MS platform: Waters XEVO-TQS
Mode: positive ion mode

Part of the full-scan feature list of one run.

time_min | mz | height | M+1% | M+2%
8.87 | 445.693 | 8.5e6 | - | -
8.87 | 150.189 | 7.9e6 | - | -
8.87 | 145.067 | 7.0e6 | - | -
8.89 | 268.370 | 8.8e6 | - | -
8.91 | 534.541 | 1.1e7 | - | -
8.91 | 622.554 | 1.1e7 | - | -
8.91 | 117.665 | 9.6e6 | - | -
8.93 | 666.208 | 1.5e7 | - | -
8.93 | 621.658 | 1.0e7 | - | -
8.93 | 757.547 | 7.2e6 | - | -
8.94 | 163.953 | 8.3e6 | - | -
8.94 | 401.779 | 8.2e6 | - | -
8.96 | 164.081 | 8.1e6 | - | -
8.98 | 534.157 | 1.8e7 | - | -
8.98 | 401.907 | 1.1e7 | - | -
8.98 | 149.996 | 9.0e6 | - | -
9.08 | 252.429 | 9.7e6 | - | -
9.10 | 359.594 | 1.1e7 | - | -
9.10 | 358.441 | 9.2e6 | - | -
9.12 | 269.394 | 1.1e7 | - | -
9.14 | 179.382 | 1.2e7 | - | -
9.15 | 578.516 | 1.2e7 | - | -
9.15 | 751.146 | 1.1e7 | - | -
9.19 | 612.185 | 1.6e7 | - | -
9.21 | 611.481 | 1.7e7 | - | -
9.21 | 459.839 | 1.5e7 | - | -
9.24 | 270.226 | 2.0e7 | - | -
9.24 | 611.609 | 1.7e7 | - | -
9.24 | 687.907 | 1.6e7 | - | -
9.28 | 683.298 | 2.1e7 | - | -
9.28 | 687.395 | 1.9e7 | - | -
9.28 | 687.523 | 1.8e7 | - | -
9.28 | 611.417 | 1.7e7 | - | -
9.28 | 611.673 | 1.6e7 | - | -
9.28 | 687.843 | 1.6e7 | - | -
9.28 | 687.587 | 1.6e7 | - | -
9.28 | 687.971 | 1.5e7 | - | -
9.28 | 687.651 | 1.5e7 | - | -
9.28 | 688.099 | 1.4e7 | - | -
9.30 | 687.459 | 1.8e7 | - | -
9.30 | 687.779 | 1.8e7 | - | -
9.30 | 487.877 | 1.7e7 | - | -
9.30 | 687.715 | 1.6e7 | - | -
9.30 | 688.035 | 1.5e7 | - | -
9.30 | 488.325 | 1.3e7 | - | -
9.31 | 240.266 | 1.6e7 | - | -
9.33 | 487.941 | 1.6e7 | - | -
9.35 | 802.287 | 1.5e7 | - | -
9.37 | 801.903 | 2.1e7 | - | -
9.37 | 801.583 | 2.0e7 | - | -
9.37 | 516.682 | 1.9e7 | - | -
9.37 | 801.775 | 1.9e7 | - | -
9.37 | 802.031 | 1.8e7 | - | -
9.37 | 802.223 | 1.6e7 | - | -
9.38 | 801.967 | 2.1e7 | - | -
9.38 | 801.711 | 2.1e7 | - | -
9.38 | 802.095 | 2.1e7 | - | -
9.38 | 801.839 | 2.1e7 | - | -
9.38 | 802.159 | 2.0e7 | - | -
9.38 | 801.519 | 1.9e7 | - | -
9.38 | 798.319 | 1.9e7 | - | -
9.38 | 762.347 | 1.8e7 | - | -
9.40 | 762.283 | 1.9e7 | - | -
9.42 | 516.746 | 1.8e7 | - | -
9.47 | 835.954 | 2.0e7 | - | -
9.47 | 542.606 | 1.8e7 | - | -
9.51 | 835.698 | 2.1e7 | - | -
9.51 | 836.146 | 2.0e7 | - | -
9.52 | 836.082 | 2.1e7 | - | -
9.52 | 836.274 | 1.6e7 | - | -
9.54 | 541.966 | 1.8e7 | - | -
9.56 | 836.018 | 1.9e7 | - | -
9.60 | 542.542 | 2.1e7 | - | -
9.60 | 570.899 | 2.0e7 | - | -
9.61 | 571.475 | 1.9e7 | - | -
9.63 | 571.155 | 1.9e7 | - | -
9.65 | 571.795 | 1.3e7 | - | -
9.68 | 571.219 | 2.0e7 | - | -
9.70 | 571.411 | 1.9e7 | - | -
9.70 | 571.667 | 1.6e7 | - | -
9.72 | 571.347 | 2.0e7 | - | -
9.72 | 571.283 | 2.0e7 | - | -
9.72 | 571.539 | 1.9e7 | - | -
9.72 | 571.091 | 1.8e7 | - | -
9.72 | 571.603 | 1.7e7 | - | -
9.74 | 570.963 | 2.0e7 | - | -
9.74 | 569.875 | 1.9e7 | - | -
9.74 | 571.027 | 1.8e7 | - | -
9.74 | 571.731 | 1.4e7 | - | -
9.86 | 487.941 | 1.4e7 | - | -
9.88 | 488.133 | 1.2e7 | - | -
9.93 | 488.325 | 1.3e7 | - | -
9.98 | 305.628 | 1.8e7 | - | -
10.09 | 613.209 | 1.6e7 | - | -
10.11 | 613.081 | 1.6e7 | - | -
10.11 | 537.549 | 1.5e7 | - | -
10.12 | 488.005 | 1.6e7 | - | -
10.16 | 760.939 | 1.5e7 | - | -
10.16 | 537.998 | 1.5e7 | - | -
10.16 | 687.267 | 1.5e7 | - | -
10.18 | 848.179 | 1.8e7 | - | -
10.18 | 847.987 | 1.6e7 | - | -
10.20 | 848.500 | 2.1e7 | - | -
10.20 | 796.399 | 1.9e7 | - | -
10.20 | 796.463 | 1.8e7 | - | -
10.20 | 796.079 | 1.6e7 | - | -
10.21 | 848.308 | 2.0e7 | - | -
10.21 | 848.563 | 2.0e7 | - | -
10.21 | 687.203 | 1.6e7 | - | -
10.21 | 612.761 | 1.6e7 | - | -
10.23 | 848.243 | 2.1e7 | - | -
10.23 | 848.756 | 1.9e7 | - | -
10.23 | 848.115 | 1.9e7 | - | -
10.23 | 796.335 | 1.8e7 | - | -
10.23 | 796.143 | 1.8e7 | - | -
10.23 | 848.884 | 1.7e7 | - | -
10.23 | 537.869 | 1.7e7 | - | -
10.23 | 849.204 | 1.6e7 | - | -
10.23 | 835.250 | 1.6e7 | - | -
10.23 | 849.140 | 1.5e7 | - | -
10.25 | 848.627 | 2.0e7 | - | -
10.25 | 849.396 | 1.9e7 | - | -
10.25 | 848.371 | 1.9e7 | - | -
10.25 | 849.332 | 1.8e7 | - | -
10.25 | 849.652 | 1.7e7 | - | -
10.25 | 761.003 | 1.6e7 | - | -
10.27 | 849.524 | 2.1e7 | - | -
10.27 | 848.051 | 1.9e7 | - | -
10.27 | 849.268 | 1.9e7 | - | -
10.27 | 848.819 | 1.7e7 | - | -
10.27 | 849.844 | 1.5e7 | - | -
10.28 | 849.460 | 2.0e7 | - | -
10.28 | 848.692 | 1.9e7 | - | -
10.28 | 796.271 | 1.9e7 | - | -
10.28 | 849.588 | 1.8e7 | - | -
10.28 | 849.076 | 1.6e7 | - | -
10.30 | 267.986 | 1.6e7 | - | -
10.30 | 796.719 | 1.5e7 | - | -
10.32 | 849.716 | 1.7e7 | - | -
10.34 | 849.972 | 1.6e7 | - | -
10.34 | 268.178 | 1.6e7 | - | -
10.35 | 848.435 | 2.1e7 | - | -
10.35 | 850.036 | 1.6e7 | - | -
10.37 | 570.707 | 1.7e7 | - | -
10.37 | 810.288 | 1.7e7 | - | -
10.37 | 388.656 | 1.5e7 | - | -
10.39 | 810.480 | 1.6e7 | - | -
10.41 | 612.569 | 1.9e7 | - | -
10.41 | 612.761 | 1.9e7 | - | -
10.41 | 613.209 | 1.8e7 | - | -
10.41 | 687.203 | 1.8e7 | - | -
10.42 | 537.742 | 2.0e7 | - | -
10.42 | 537.613 | 1.7e7 | - | -
10.44 | 537.549 | 2.1e7 | - | -
10.44 | 537.869 | 1.7e7 | - | -
10.48 | 824.369 | 1.5e7 | - | -
10.50 | 570.003 | 1.7e7 | - | -
10.51 | 760.939 | 1.6e7 | - | -
10.53 | 488.325 | 1.5e7 | - | -
10.55 | 488.005 | 1.7e7 | - | -
10.55 | 760.811 | 1.6e7 | - | -
10.55 | 488.261 | 1.5e7 | - | -
10.57 | 488.133 | 1.6e7 | - | -
10.58 | 760.683 | 1.7e7 | - | -
10.60 | 538.190 | 1.7e7 | - | -
10.60 | 402.227 | 1.4e7 | - | -
10.64 | 516.682 | 1.8e7 | - | -
10.64 | 488.069 | 1.7e7 | - | -
10.64 | 268.178 | 1.5e7 | - | -
10.67 | 488.389 | 1.6e7 | - | -
10.69 | 760.619 | 1.5e7 | - | -
10.72 | 613.081 | 1.9e7 | - | -
10.72 | 268.370 | 1.5e7 | - | -
10.72 | 687.267 | 1.5e7 | - | -
10.72 | 267.986 | 1.4e7 | - | -
10.74 | 268.242 | 1.8e7 | - | -
10.74 | 834.994 | 1.5e7 | - | -
10.76 | 268.306 | 1.6e7 | - | -
10.79 | 537.805 | 1.9e7 | - | -
10.79 | 541.902 | 1.6e7 | - | -
10.83 | 537.421 | 2.1e7 | - | -
10.85 | 537.613 | 1.8e7 | - | -
10.85 | 570.003 | 1.6e7 | - | -
10.87 | 537.357 | 2.0e7 | - | -
10.87 | 488.325 | 1.6e7 | - | -
10.88 | 612.633 | 2.0e7 | - | -
10.88 | 488.197 | 1.6e7 | - | -
10.88 | 268.050 | 1.5e7 | - | -
10.88 | 834.866 | 1.4e7 | - | -
10.90 | 612.697 | 2.0e7 | - | -
10.90 | 460.543 | 1.4e7 | - | -
10.92 | 761.067 | 1.5e7 | - | -
10.92 | 834.930 | 1.5e7 | - | -
10.92 | 402.419 | 1.4e7 | - | -
10.92 | 488.453 | 1.4e7 | - | -
10.94 | 760.747 | 1.7e7 | - | -
10.94 | 613.337 | 1.5e7 | - | -
10.94 | 387.760 | 1.5e7 | - | -
10.95 | 488.389 | 1.7e7 | - | -
10.95 | 268.178 | 1.7e7 | - | -
